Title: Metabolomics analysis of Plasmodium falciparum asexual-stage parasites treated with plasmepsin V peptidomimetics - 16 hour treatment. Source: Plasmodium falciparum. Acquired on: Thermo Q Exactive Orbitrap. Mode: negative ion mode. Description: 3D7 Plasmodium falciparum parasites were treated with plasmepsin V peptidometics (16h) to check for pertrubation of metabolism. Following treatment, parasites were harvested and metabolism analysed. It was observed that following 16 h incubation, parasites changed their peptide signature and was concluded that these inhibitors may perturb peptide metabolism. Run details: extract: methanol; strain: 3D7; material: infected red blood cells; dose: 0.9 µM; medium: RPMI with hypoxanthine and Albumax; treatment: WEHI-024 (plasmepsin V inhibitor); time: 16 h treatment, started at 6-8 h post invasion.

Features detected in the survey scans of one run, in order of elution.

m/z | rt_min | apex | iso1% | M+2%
487.751 | 15.70 | 8.1e4 | - | -
798.646 | 15.70 | 7.7e4 | - | -
705.645 | 15.70 | 7.3e4 | - | -
888.469 | 15.70 | 7.2e4 | - | -
890.468 | 15.70 | 6.9e4 | - | -
686.668 | 15.70 | 6.7e4 | - | -
938.554 | 15.70 | 6.5e4 | - | -
898.601 | 15.70 | 6.3e4 | - | -
790.512 | 15.70 | 5.7e4 | - | -
217.919 | 15.70 | 5.3e4 | - | -
756.624 | 15.70 | 5.3e4 | 43 | -
658.667 | 15.70 | 4.9e4 | - | -
568.730 | 15.70 | 4.8e4 | - | -
736.645 | 15.72 | 2.0e5 | - | -
514.683 | 15.72 | 2.0e5 | - | -
229.012 | 15.72 | 1.9e5 | - | -
650.598 | 15.72 | 1.3e5 | - | -
774.602 | 15.72 | 1.3e5 | - | -
812.558 | 15.72 | 1.2e5 | 33 | 69
836.604 | 15.72 | 1.1e5 | - | -
652.597 | 15.72 | 1.0e5 | - | -
625.665 | 15.72 | 9.3e4 | - | -
914.511 | 15.72 | 5.8e4 | - | -
875.557 | 15.72 | 4.8e4 | - | -
506.729 | 15.73 | 1.2e5 | - | -
97.984 | 15.73 | 1.1e5 | - | -
587.708 | 15.73 | 9.5e4 | - | -
556.708 | 15.73 | 9.4e4 | 54 | -
358.800 | 15.73 | 7.1e4 | - | -
588.707 | 15.73 | 6.5e4 | - | -
394.782 | 15.73 | 6.0e4 | - | -
456.751 | 15.75 | 8.0e4 | - | -
852.512 | 15.75 | 7.9e4 | - | -
655.665 | 15.75 | 7.7e4 | - | -
726.621 | 15.75 | 5.3e4 | - | -
262.903 | 15.76 | 2.5e5 | - | -
160.972 | 15.76 | 1.1e5 | - | -
837.603 | 15.76 | 5.7e4 | - | -
707.643 | 15.76 | 4.9e4 | - | -
432.738 | 15.78 | 1.8e5 | - | -
116.951 | 15.78 | 1.4e5 | - | -
269.088 | 15.78 | 1.2e5 | - | -
524.708 | 15.78 | 1.0e5 | - | -
698.690 | 15.78 | 1.0e5 | - | -
606.686 | 15.78 | 9.6e4 | - | -
876.557 | 15.78 | 9.1e4 | - | -
694.623 | 15.78 | 8.6e4 | - | -
526.706 | 15.78 | 8.4e4 | - | -
643.645 | 15.78 | 7.9e4 | - | -
141.974 | 15.78 | 7.6e4 | - | -
788.512 | 15.78 | 6.3e4 | - | -
693.625 | 15.78 | 6.3e4 | - | -
233.103 | 15.78 | 5.7e4 | - | -
743.604 | 15.78 | 4.8e4 | - | -
712.601 | 15.80 | 2.1e5 | - | -
624.667 | 15.80 | 1.0e5 | - | -
593.666 | 15.80 | 6.2e4 | - | -
806.599 | 15.80 | 5.3e4 | - | -
399.821 | 15.80 | 5.1e4 | - | -
936.555 | 15.80 | 4.9e4 | - | -
284.267 | 15.80 | 4.7e4 | - | -
118.964 | 15.81 | 1.5e5 | - | -
874.559 | 15.81 | 9.3e4 | - | -
114.936 | 15.81 | 6.5e4 | - | -
626.664 | 15.81 | 5.6e4 | - | -
116.968 | 15.83 | 1.3e5 | - | -
116.953 | 15.83 | 9.7e4 | - | -
375.777 | 15.83 | 5.2e4 | - | -
276.084 | 15.83 | 4.6e4 | - | -
116.977 | 15.84 | 9.3e4 | - | -
236.886 | 15.84 | 5.9e4 | - | -
116.974 | 15.86 | 1.6e5 | - | -
848.539 | 15.86 | 5.9e4 | - | -
623.678 | 15.86 | 5.0e4 | - | -
543.695 | 15.86 | 4.9e4 | - | -
592.679 | 15.88 | 5.1e4 | - | -
510.705 | 15.89 | 2.0e5 | - | -
224.166 | 15.89 | 1.4e5 | - | -
672.664 | 15.89 | 1.3e5 | - | -
748.582 | 15.89 | 1.2e5 | - | -
410.749 | 15.91 | 2.9e5 | - | -
572.707 | 15.91 | 1.5e5 | - | -
610.664 | 15.91 | 1.3e5 | 35 | -
412.748 | 15.91 | 1.2e5 | - | -
116.967 | 15.91 | 1.2e5 | - | -
648.622 | 15.91 | 1.2e5 | - | -
160.960 | 15.91 | 1.0e5 | - | -
710.623 | 15.91 | 9.7e4 | 53 | -
523.721 | 15.91 | 5.8e4 | - | -
542.698 | 15.91 | 5.3e4 | - | -
561.682 | 15.91 | 5.2e4 | - | -
584.638 | 15.92 | 1.7e5 | - | -
160.977 | 15.92 | 7.4e4 | - | -
468.716 | 15.92 | 6.4e4 | - | -
155.066 | 15.92 | 4.9e4 | - | -
434.795 | 15.94 | 9.8e4 | - | -
784.557 | 15.94 | 9.0e4 | - | -
334.838 | 15.94 | 8.9e4 | - | -
317.147 | 15.94 | 7.7e4 | - | -
597.655 | 15.94 | 5.0e4 | - | -
